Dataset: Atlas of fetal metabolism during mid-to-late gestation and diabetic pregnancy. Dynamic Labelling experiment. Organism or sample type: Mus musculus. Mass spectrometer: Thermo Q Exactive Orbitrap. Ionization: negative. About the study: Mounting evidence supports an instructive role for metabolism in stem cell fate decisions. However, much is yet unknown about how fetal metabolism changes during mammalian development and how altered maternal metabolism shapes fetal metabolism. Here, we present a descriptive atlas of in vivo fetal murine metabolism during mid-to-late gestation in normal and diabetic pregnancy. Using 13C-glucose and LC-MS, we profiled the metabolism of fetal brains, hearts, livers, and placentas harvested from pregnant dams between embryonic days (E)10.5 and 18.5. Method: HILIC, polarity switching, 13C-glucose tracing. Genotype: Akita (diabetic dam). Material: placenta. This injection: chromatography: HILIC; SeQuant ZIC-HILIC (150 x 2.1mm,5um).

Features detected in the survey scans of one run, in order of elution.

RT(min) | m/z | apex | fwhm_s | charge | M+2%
22.78 | 104.0239 | 3.4e4 | 186 | - | -
22.78 | 165.0767 | 3.3e4 | 226 | - | -
22.78 | 192.0765 | 3.1e4 | 170 | - | -
22.78 | 121.0028 | 2.2e4 | 85 | - | -
22.78 | 120.0314 | 1.9e4 | 85 | - | -
22.84 | 138.0294 | 2.0e5 | 102 | - | -
22.84 | 97.0393 | 2.0e5 | 157 | - | -
22.84 | 685.7720 | 1.9e5 | 24 | - | -
22.84 | 665.7759 | 1.9e5 | 20 | - | -
22.84 | 139.0498 | 1.8e5 | 144 | - | -
22.84 | 266.9282 | 1.7e5 | 47 | - | -
22.84 | 146.0345 | 1.7e5 | 147 | - | -
22.84 | 80.9637 | 1.6e5 | 235 | - | -
22.84 | 110.0233 | 1.6e5 | 150 | - | -
22.84 | 187.0611 | 1.5e5 | 190 | - | -
22.84 | 166.0605 | 1.5e5 | 157 | - | -
22.84 | 161.0454 | 1.5e5 | 157 | - | -
22.84 | 127.0498 | 1.5e5 | 150 | - | -
22.84 | 140.0450 | 1.5e5 | 150 | - | -
22.84 | 162.0658 | 1.4e5 | 222 | - | -
22.84 | 240.9486 | 1.3e5 | 44 | - | -
22.84 | 75.0073 | 1.3e5 | 160 | - | -
22.84 | 191.0561 | 1.3e5 | 147 | - | -
22.84 | 100.0025 | 1.3e5 | 30 | - | -
22.84 | 135.0185 | 1.2e5 | 95 | - | -
22.84 | 141.0291 | 1.2e5 | 124 | - | -
22.84 | 579.8081 | 1.2e5 | 17 | - | -
22.84 | 176.0451 | 1.2e5 | 85 | - | -
22.84 | 179.0560 | 1.2e5 | 105 | - | -
22.84 | 738.7543 | 1.1e5 | 17 | - | -
22.84 | 112.0389 | 1.1e5 | 154 | - | -
22.84 | 149.0342 | 1.1e5 | 102 | - | -
22.84 | 771.7399 | 1.1e5 | 27 | - | -
22.84 | 205.0718 | 1.1e5 | 92 | - | -
22.84 | 116.0239 | 1.0e5 | 160 | - | -
22.84 | 100.0001 | 1.0e5 | 30 | - | -
22.84 | 791.7361 | 1.0e5 | 24 | - | -
22.84 | 151.0498 | 9.9e4 | 150 | - | -
22.84 | 844.7182 | 9.7e4 | 17 | - | -
22.84 | 85.0029 | 9.3e4 | 62 | - | -
22.84 | 135.0297 | 9.2e4 | 147 | - | -
22.84 | 135.0549 | 9.1e4 | 248 | - | -
22.84 | 193.0717 | 8.6e4 | 108 | - | -
22.84 | 94.0284 | 8.5e4 | 124 | - | -
22.84 | 897.7004 | 7.8e4 | 24 | - | -
22.84 | 877.7042 | 7.6e4 | 17 | - | -
22.84 | 98.0345 | 7.3e4 | 118 | - | -
22.84 | 168.0400 | 6.8e4 | 144 | - | -
22.84 | 180.0401 | 6.8e4 | 89 | - | -
22.84 | 453.8483 | 6.7e4 | 27 | - | -
22.84 | 182.0557 | 6.5e4 | 124 | - | -
22.84 | 158.0345 | 5.8e4 | 186 | - | -
22.84 | 97.0029 | 5.7e4 | 82 | - | -
22.84 | 190.0609 | 5.5e4 | 144 | - | -
22.84 | 139.0134 | 5.4e4 | 144 | - | -
22.84 | 188.0564 | 5.3e4 | 160 | - | -
22.84 | 401.3681 | 5.1e4 | 24 | - | -
22.84 | 970.6790 | 4.8e4 | 27 | - | -
22.84 | 199.0611 | 4.7e4 | 199 | - | -
22.84 | 217.0718 | 4.6e4 | 141 | - | -
22.84 | 232.0828 | 4.5e4 | 79 | - | -
22.84 | 143.0448 | 4.3e4 | 150 | - | -
22.84 | 526.8261 | 4.1e4 | 27 | - | -
22.84 | 180.0764 | 3.9e4 | 177 | - | -
22.84 | 184.0613 | 3.8e4 | 183 | - | -
22.84 | 412.8842 | 3.7e4 | 43 | - | -
22.84 | 141.0655 | 3.4e4 | 275 | - | -
22.84 | 142.0396 | 3.3e4 | 222 | - | -
22.84 | 147.0549 | 3.3e4 | 238 | - | -
22.84 | 207.0511 | 3.2e4 | 150 | - | -
22.84 | 176.0562 | 3.2e4 | 150 | - | -
22.84 | 134.0709 | 3.0e4 | 337 | - | -
22.84 | 178.9326 | 2.9e4 | 36 | - | -
22.90 | 160.0501 | 1.9e5 | 150 | - | -
22.90 | 133.0392 | 1.9e5 | 150 | - | -
22.90 | 144.9739 | 1.9e5 | 50 | - | -
22.90 | 131.0349 | 1.7e5 | 301 | - | -
22.90 | 272.9208 | 1.7e5 | 24 | - | -
22.90 | 133.0504 | 1.7e5 | 193 | - | -
22.90 | 114.0182 | 1.7e5 | 176 | - | -
22.90 | 121.0504 | 1.7e5 | 386 | - | -
22.90 | 211.9516 | 1.6e5 | 41 | - | -
22.90 | 81.0444 | 1.5e5 | 180 | - | -
22.90 | 178.0608 | 1.5e5 | 144 | - | -
22.90 | 120.0188 | 1.5e5 | 85 | - | -
22.90 | 171.0662 | 1.3e5 | 400 | - | -
22.90 | 173.0454 | 1.3e5 | 147 | - | -
22.90 | 157.0505 | 1.2e5 | 321 | - | -
22.90 | 93.0080 | 1.2e5 | 147 | - | -
22.90 | 72.0077 | 1.1e5 | 128 | - | -
22.90 | 306.9205 | 1.1e5 | 54 | - | -
22.90 | 138.0658 | 1.1e5 | 157 | - | -
22.90 | 126.0293 | 1.1e5 | 121 | - | -
22.90 | 159.0662 | 1.0e5 | 324 | - | -
22.90 | 177.0768 | 1.0e5 | 147 | - | -
22.90 | 177.9456 | 9.9e4 | 14 | - | -
22.90 | 202.0721 | 9.8e4 | 160 | - | -
22.90 | 293.9187 | 9.7e4 | 44 | - | -
22.90 | 147.0662 | 9.6e4 | 258 | - | -
22.90 | 153.0291 | 9.4e4 | 102 | - | -
22.90 | 111.0549 | 9.3e4 | 173 | - | -
22.90 | 76.9866 | 9.2e4 | 59 | - | -
22.90 | 82.0396 | 9.0e4 | 167 | - | -
22.90 | 154.0607 | 8.8e4 | 108 | - | -
22.90 | 203.0561 | 8.6e4 | 147 | - | -
22.90 | 187.9539 | 8.5e4 | 20 | - | -
22.90 | 256.9258 | 8.2e4 | 41 | - | -
22.90 | 108.0552 | 8.1e4 | 203 | - | -
22.90 | 162.0294 | 8.1e4 | 105 | - | -
22.90 | 177.0404 | 8.0e4 | 82 | - | -
22.90 | 372.8918 | 7.9e4 | 54 | - | -
22.90 | 115.0498 | 7.8e4 | 151 | - | -
22.90 | 100.0389 | 7.7e4 | 138 | - | -
22.90 | 94.0032 | 7.6e4 | 69 | - | -
22.90 | 190.0720 | 7.4e4 | 23 | - | -
22.90 | 137.0453 | 7.2e4 | 95 | - | -
22.90 | 201.0768 | 7.1e4 | 258 | - | -
22.90 | 190.9535 | 7.0e4 | 20 | - | -
22.90 | 243.9178 | 6.9e4 | 14 | - | -
22.90 | 159.0298 | 6.8e4 | 66 | - | -
22.90 | 174.0658 | 6.8e4 | 151 | - | -
22.90 | 802.7322 | 6.7e4 | 14 | - | -
22.90 | 144.0552 | 6.5e4 | 327 | - | -
22.90 | 84.0076 | 6.4e4 | 85 | - | -
22.90 | 147.0298 | 6.2e4 | 98 | - | -
22.90 | 204.9692 | 6.0e4 | 14 | - | -
22.90 | 146.0709 | 6.0e4 | 324 | - | -
22.90 | 216.0878 | 5.8e4 | 252 | - | -
22.90 | 90.0083 | 5.5e4 | 157 | - | -
22.90 | 283.9105 | 5.3e4 | 17 | - | -
22.90 | 280.9413 | 5.2e4 | 33 | - | -
22.90 | 186.0772 | 5.1e4 | 413 | - | -
22.90 | 173.0818 | 4.8e4 | 190 | - | -
22.90 | 198.0772 | 4.7e4 | 340 | - | -
22.90 | 151.0610 | 4.7e4 | 190 | - | -
22.90 | 270.9416 | 4.6e4 | 17 | - | -
22.90 | 228.0878 | 4.6e4 | 69 | - | -
22.90 | 218.0671 | 4.2e4 | 147 | - | -
22.90 | 200.0565 | 4.1e4 | 105 | - | -
22.90 | 348.3862 | 4.1e4 | 24 | 2 | -
22.90 | 191.0924 | 3.9e4 | 20 | - | -
22.90 | 135.0661 | 3.7e4 | 194 | - | -
22.90 | 613.2956 | 3.7e4 | 17 | 2 | -
22.90 | 368.3820 | 3.7e4 | 34 | - | -
22.90 | 140.0338 | 3.5e4 | 82 | - | -
22.90 | 219.0875 | 3.5e4 | 150 | - | -
22.90 | 89.0130 | 3.5e4 | 66 | - | -
22.90 | 156.0400 | 3.4e4 | 144 | - | -
22.90 | 84.0189 | 3.3e4 | 157 | - | -
22.90 | 96.0553 | 3.3e4 | 157 | - | -
22.90 | 76.0026 | 3.3e4 | 72 | - | -
22.90 | 438.8633 | 3.2e4 | 57 | - | -
22.90 | 314.8988 | 3.2e4 | 24 | - | -
22.90 | 158.0456 | 3.2e4 | 27 | - | -
22.90 | 115.0287 | 3.2e4 | 170 | - | -
22.90 | 164.0814 | 3.1e4 | 219 | - | -
22.90 | 204.0878 | 3.1e4 | 69 | - | -
22.90 | 210.0770 | 3.1e4 | 46 | - | -
22.90 | 154.0495 | 2.4e4 | 167 | - | -
22.90 | 183.0662 | 2.4e4 | 456 | - | -
22.90 | 99.0549 | 2.3e4 | 186 | - | -
22.96 | 246.9414 | 1.3e5 | 24 | - | -
22.96 | 253.9260 | 1.3e5 | 69 | - | -
22.96 | 291.1989 | 1.0e5 | 10 | - | -
22.96 | 359.8900 | 8.5e4 | 58 | - | -
22.96 | 228.9424 | 7.8e4 | 20 | - | -
22.96 | 227.9467 | 6.1e4 | 20 | - | -
22.96 | 296.9178 | 3.9e4 | 17 | - | -
22.96 | 118.0032 | 3.8e4 | 24 | - | -
22.96 | 122.9618 | 3.6e4 | 48 | - | -
22.96 | 362.8898 | 3.1e4 | 20 | - | -
22.96 | 346.9127 | 3.1e4 | 47 | - | -
22.96 | 94.9760 | 3.0e4 | 400 | - | -
22.96 | 127.0385 | 2.9e4 | 92 | - | -
22.96 | 124.0007 | 2.4e4 | 121 | - | -
23.01 | 77.9681 | 2.0e5 | 13 | - | -
23.01 | 176.9403 | 1.8e5 | 17 | - | -
23.01 | 377.9813 | 1.7e5 | 28 | - | -
23.01 | 269.2477 | 1.7e5 | 13 | - | -
23.01 | 292.1908 | 1.6e5 | 10 | - | -
23.01 | 221.1535 | 1.5e5 | 13 | - | -
23.01 | 78.9654 | 1.3e5 | 13 | - | -
23.01 | 232.9234 | 1.2e5 | 17 | - | -
23.01 | 417.9738 | 1.2e5 | 20 | - | -
23.01 | 290.0282 | 1.1e5 | 20 | - | -
23.01 | 434.8536 | 1.1e5 | 10 | - | -
23.01 | 241.2161 | 1.0e5 | 13 | - | -
23.01 | 116.9608 | 9.0e4 | 17 | - | -
23.01 | 316.8923 | 8.6e4 | 10 | - | -
23.01 | 260.1281 | 8.4e4 | 10 | - | -
23.01 | 272.0176 | 8.2e4 | 24 | - | -
23.01 | 98.9505 | 8.2e4 | 10 | - | -
23.01 | 483.9451 | 8.0e4 | 24 | - | -
23.01 | 155.9454 | 7.4e4 | 17 | - | -
23.01 | 381.2014 | 7.3e4 | 13 | - | -
23.01 | 368.8823 | 6.9e4 | 24 | - | -
23.01 | 207.1379 | 6.8e4 | 13 | - | -
23.01 | 540.8175 | 6.6e4 | 10 | - | -
23.01 | 523.9373 | 6.1e4 | 20 | - | -
23.01 | 299.2582 | 5.9e4 | 13 | - | -
23.01 | 300.9154 | 5.8e4 | 20 | - | -
23.01 | 216.9330 | 5.7e4 | 27 | - | -
23.01 | 384.8743 | 5.5e4 | 37 | - | -
23.01 | 474.8456 | 5.2e4 | 13 | - | -
23.01 | 253.1436 | 5.1e4 | 10 | - | -
23.01 | 234.1486 | 4.8e4 | 10 | - | -
23.01 | 126.9035 | 4.3e4 | 20 | - | -
23.01 | 646.7819 | 4.1e4 | 13 | - | -
23.01 | 580.8103 | 4.0e4 | 37 | - | -
23.01 | 250.0357 | 3.5e4 | 13 | - | -
23.01 | 340.9076 | 3.4e4 | 13 | - | -
23.01 | 344.8986 | 2.8e4 | 113 | - | -
23.01 | 224.9146 | 2.3e4 | 31 | - | -
23.07 | 109.9405 | 1.6e5 | 13 | - | -
23.07 | 170.1171 | 1.6e5 | 17 | - | -
23.07 | 114.9348 | 1.5e5 | 20 | - | -
23.07 | 226.1799 | 1.5e5 | 10 | - | -
23.07 | 220.1456 | 1.3e5 | 17 | - | -
23.07 | 139.9366 | 1.1e5 | 13 | - | -
23.07 | 133.0644 | 1.0e5 | 10 | - | -
23.07 | 186.1122 | 7.9e4 | 10 | - | -
23.07 | 111.9360 | 7.4e4 | 13 | - | -
23.07 | 123.9006 | 2.9e4 | 27 | - | -
23.07 | 78.9576 | 2.5e4 | 31 | - | -
23.12 | 235.1803 | 1.7e5 | 14 | - | -
23.12 | 331.2663 | 1.3e5 | 14 | 1 | -
23.12 | 94.9759 | 4.8e4 | 20 | - | -
23.17 | 108.0204 | 2.8e4 | 24 | - | -
23.17 | 332.8996 | 2.7e4 | 51 | - | -
23.17 | 334.8741 | 1.5e4 | 45 | - | -
23.24 | 163.1113 | 8.0e4 | 14 | - | -
23.24 | 183.0800 | 2.0e4 | 17 | - | -
23.24 | 149.9770 | 1.3e4 | 266 | - | -
23.30 | 180.9593 | 1.5e5 | 243 | - | -
23.30 | 844.7188 | 3.4e4 | 42 | - | -
23.30 | 877.7043 | 2.6e4 | 249 | - | -
23.35 | 666.2777 | 1.5e4 | 45 | - | -
23.35 | 560.3136 | 1.5e4 | 35 | - | -
23.35 | 719.2591 | 1.3e4 | 17 | - | -
23.35 | 210.1123 | 1.1e4 | 41 | - | -
23.35 | 743.2543 | 1.1e4 | 28 | - | -
23.35 | 185.9700 | 1.0e4 | 31 | - | -
23.35 | 580.3098 | 1.0e4 | 83 | - | -
23.41 | 202.0721 | 2.1e4 | 55 | - | -
23.41 | 138.0294 | 1.3e4 | 79 | - | -
23.47 | 710.2687 | 1.2e4 | 72 | - | -
23.52 | 162.9530 | 1.8e4 | 141 | - | -
23.52 | 417.8601 | 1.0e4 | 38 | - | -
23.59 | 166.0601 | 2.0e4 | 21 | - | -
23.64 | 94.9823 | 1.6e4 | 65 | - | -
23.64 | 348.8871 | 1.4e4 | 21 | - | -
23.64 | 241.0709 | 1.1e4 | 42 | - | -
23.70 | 269.9451 | 1.7e4 | 235 | - | -
23.70 | 110.0426 | 8.7e3 | 21 | - | -
23.76 | 116.9194 | 1.3e4 | 134 | - | -
23.76 | 155.0892 | 1.1e4 | 189 | - | -
23.76 | 341.1778 | 9.6e3 | 69 | - | -
23.81 | 180.0322 | 3.3e4 | 103 | - | -
23.81 | 405.0287 | 1.5e4 | 68 | - | -
23.81 | 152.0372 | 1.5e4 | 59 | - | -
23.81 | 264.1596 | 9.4e3 | 34 | - | -
23.87 | 120.9950 | 2.7e4 | 72 | - | -
23.87 | 403.0284 | 2.1e4 | 55 | - | -
23.98 | 313.1636 | 1.1e4 | 48 | - | -
23.98 | 231.0050 | 1.0e4 | 24 | - | -
24.04 | 138.9425 | 9.8e3 | 24 | - | -
24.04 | 281.1497 | 9.3e3 | 117 | - | -
24.10 | 257.2385 | 1.1e4 | 65 | - | -
24.10 | 270.9783 | 7.8e3 | 17 | - | -
24.16 | 210.1123 | 1.2e4 | 197 | - | -
24.16 | 193.0492 | 9.9e3 | 82 | - | -
24.21 | 348.8865 | 9.5e3 | 48 | - | -
24.21 | 241.1434 | 8.6e3 | 27 | - | -
24.27 | 243.0864 | 9.0e3 | 55 | - | -
24.27 | 314.9175 | 8.1e3 | 41 | - | -
24.33 | 282.2510 | 1.4e4 | 215 | - | -
24.33 | 124.0389 | 1.0e4 | 82 | - | -
24.39 | 279.2319 | 1.5e4 | 199 | - | -
24.39 | 404.8704 | 1.5e4 | 100 | - | -
24.39 | 166.0473 | 1.2e4 | 48 | - | -
24.39 | 183.1377 | 9.1e3 | 27 | - | -
24.39 | 334.8741 | 8.6e3 | 113 | - | -
24.39 | 337.3296 | 8.1e3 | 21 | - | -
24.44 | 122.9623 | 1.4e4 | 235 | - | -
24.44 | 668.7622 | 1.1e4 | 110 | - | -
24.44 | 181.0856 | 9.3e3 | 41 | - | -
24.50 | 166.0601 | 2.1e4 | 24 | - | -
24.50 | 216.0878 | 1.7e4 | 31 | - | -
24.50 | 172.0612 | 1.5e4 | 38 | - | -
24.56 | 236.1236 | 9.5e3 | 120 | - | -
24.56 | 150.0004 | 9.1e3 | 34 | - | -
24.61 | 162.9655 | 1.6e4 | 38 | - | -
24.61 | 163.0386 | 8.6e3 | 24 | - | -
24.67 | 156.0553 | 1.4e4 | 31 | - | -
24.67 | 484.8482 | 9.7e3 | 86 | - | -
24.67 | 194.0809 | 9.4e3 | 38 | - | -
24.73 | 207.1378 | 1.1e4 | 72 | - | -
24.73 | 168.0805 | 9.7e3 | 65 | - | -
24.73 | 298.1552 | 9.1e3 | 62 | - | -
24.79 | 305.9185 | 1.2e4 | 116 | - | -
24.84 | 145.0504 | 5.3e4 | 17 | - | -
24.84 | 122.0344 | 3.9e4 | 103 | - | -
24.84 | 119.0236 | 1.9e4 | 123 | - | -
24.84 | 166.0602 | 1.8e4 | 51 | - | -
24.84 | 161.0454 | 1.6e4 | 31 | - | -
24.84 | 202.0722 | 1.5e4 | 27 | - | -
24.84 | 139.0750 | 1.3e4 | 137 | - | -
24.84 | 212.0926 | 1.3e4 | 48 | - | -
24.84 | 162.0771 | 1.2e4 | 75 | - | -
24.84 | 228.0878 | 1.1e4 | 34 | - | -
24.84 | 266.1503 | 1.0e4 | 31 | - | -
24.84 | 130.9911 | 9.8e3 | 55 | - | -
24.90 | 408.8826 | 1.2e4 | 137 | - | -
24.90 | 156.1015 | 1.1e4 | 34 | - | -
24.96 | 185.9699 | 9.2e3 | 38 | - | -
24.96 | 187.1326 | 8.4e3 | 27 | - | -
25.07 | 223.1077 | 1.1e4 | 148 | - | -
25.07 | 138.0546 | 9.6e3 | 68 | - | -
25.13 | 719.2596 | 9.0e3 | 20 | - | -
25.18 | 686.2738 | 1.3e4 | 106 | - | -
25.18 | 248.9723 | 1.2e4 | 117 | - | -
25.18 | 400.8390 | 1.0e4 | 190 | - | -
25.18 | 580.3101 | 9.5e3 | 27 | - | -
25.18 | 792.7378 | 8.3e3 | 24 | - | -
25.24 | 108.0196 | 1.3e4 | 72 | - | -
25.24 | 94.0284 | 1.1e4 | 31 | - | -
25.24 | 103.0386 | 1.0e4 | 141 | - | -
25.30 | 241.1798 | 7.8e3 | 34 | - | -
25.35 | 666.2778 | 1.5e4 | 207 | - | -
25.35 | 123.0437 | 1.0e4 | 99 | - | -
25.35 | 231.0411 | 9.7e3 | 34 | - | -
25.35 | 450.8623 | 9.1e3 | 34 | - | -
25.41 | 162.9658 | 1.6e4 | 75 | - | -
25.41 | 183.1377 | 9.4e3 | 14 | - | -
25.47 | 160.0502 | 1.3e4 | 31 | - | -
25.47 | 858.7096 | 1.1e4 | 45 | - | -
25.47 | 126.0546 | 1.1e4 | 134 | - | -
25.47 | 183.0655 | 9.8e3 | 31 | - | -
25.47 | 163.0387 | 8.3e3 | 34 | - | -
25.53 | 614.7984 | 1.3e4 | 93 | - | -
25.53 | 136.0389 | 8.8e3 | 41 | - | -
25.53 | 193.0493 | 7.9e3 | 28 | - | -
25.58 | 950.6822 | 1.3e4 | 190 | - | -
25.58 | 108.0202 | 1.2e4 | 71 | - | -
25.58 | 114.9567 | 8.9e3 | 65 | - | -
25.64 | 633.7921 | 1.2e4 | 96 | - | -
25.64 | 172.0611 | 1.2e4 | 41 | - | -
25.64 | 743.2546 | 1.1e4 | 123 | - | -
25.64 | 194.0809 | 1.0e4 | 31 | - | -
25.64 | 130.9911 | 9.5e3 | 34 | - | -
25.70 | 789.4005 | 9.9e3 | 38 | - | -
25.70 | 946.6620 | 8.6e3 | 89 | - | -
25.76 | 111.0073 | 8.8e3 | 24 | - | -
25.81 | 772.2419 | 1.1e4 | 48 | - | -
25.81 | 341.1778 | 1.1e4 | 79 | - | -
25.81 | 693.7601 | 9.2e3 | 24 | - | -
25.81 | 136.9899 | 8.6e3 | 24 | - | -
25.81 | 297.0457 | 8.0e3 | 31 | - | -
25.87 | 710.2688 | 1.4e4 | 153 | - | -
25.87 | 802.7358 | 1.3e4 | 129 | - | -
25.93 | 719.2594 | 1.3e4 | 108 | - | -
25.98 | 96.0553 | 1.1e4 | 45 | - | -
25.98 | 224.0918 | 9.6e3 | 58 | - | -
25.98 | 932.6906 | 7.5e3 | 52 | - | -
26.04 | 160.0502 | 1.4e4 | 34 | - | -
26.04 | 690.2728 | 1.1e4 | 24 | - | -
26.04 | 138.0545 | 9.7e3 | 64 | - | -
26.04 | 739.2557 | 9.3e3 | 101 | - | -
26.04 | 140.9710 | 8.6e3 | 48 | - | -
26.10 | 257.2385 | 9.6e3 | 58 | - | -
26.10 | 85.0029 | 9.0e3 | 136 | - | -
26.10 | 763.2503 | 8.9e3 | 54 | - | -
26.10 | 183.0237 | 8.7e3 | 61 | - | -
26.16 | 614.7985 | 1.1e4 | 90 | - | -
26.16 | 116.0338 | 9.6e3 | 45 | - | -
26.16 | 91.6375 | 9.5e3 | 228 | - | -
26.21 | 673.7625 | 9.7e3 | 14 | - | -
26.21 | 484.8482 | 9.5e3 | 54 | - | -
26.21 | 983.6667 | 9.1e3 | 27 | - | -
26.21 | 193.0493 | 8.5e3 | 67 | - | -
26.27 | 166.0597 | 1.6e4 | 54 | - | -
26.33 | 231.0410 | 9.9e3 | 54 | - | -
26.33 | 181.0857 | 9.6e3 | 85 | - | -
26.33 | 123.0437 | 7.7e3 | 37 | - | -
26.33 | 179.0551 | 7.6e3 | 91 | - | -
26.44 | 450.8625 | 1.0e4 | 40 | - | -
26.44 | 184.1079 | 8.6e3 | 27 | - | -
26.44 | 327.1791 | 8.5e3 | 61 | - | -
26.49 | 567.7988 | 8.4e3 | 27 | - | -
26.49 | 111.0073 | 8.2e3 | 30 | - | -
26.49 | 124.0389 | 8.1e3 | 74 | - | -
26.55 | 298.1552 | 9.0e3 | 74 | - | -
26.55 | 690.2720 | 8.7e3 | 27 | - | -
26.61 | 122.9707 | 1.1e4 | 20 | - | -
26.66 | 633.7918 | 1.1e4 | 67 | - | -
26.66 | 297.0457 | 8.3e3 | 67 | - | -
26.72 | 295.8896 | 1.0e4 | 115 | - | -
26.72 | 156.1015 | 8.8e3 | 71 | - | -
26.77 | 458.8248 | 1.1e4 | 57 | - | -
26.77 | 799.7238 | 1.0e4 | 20 | - | -
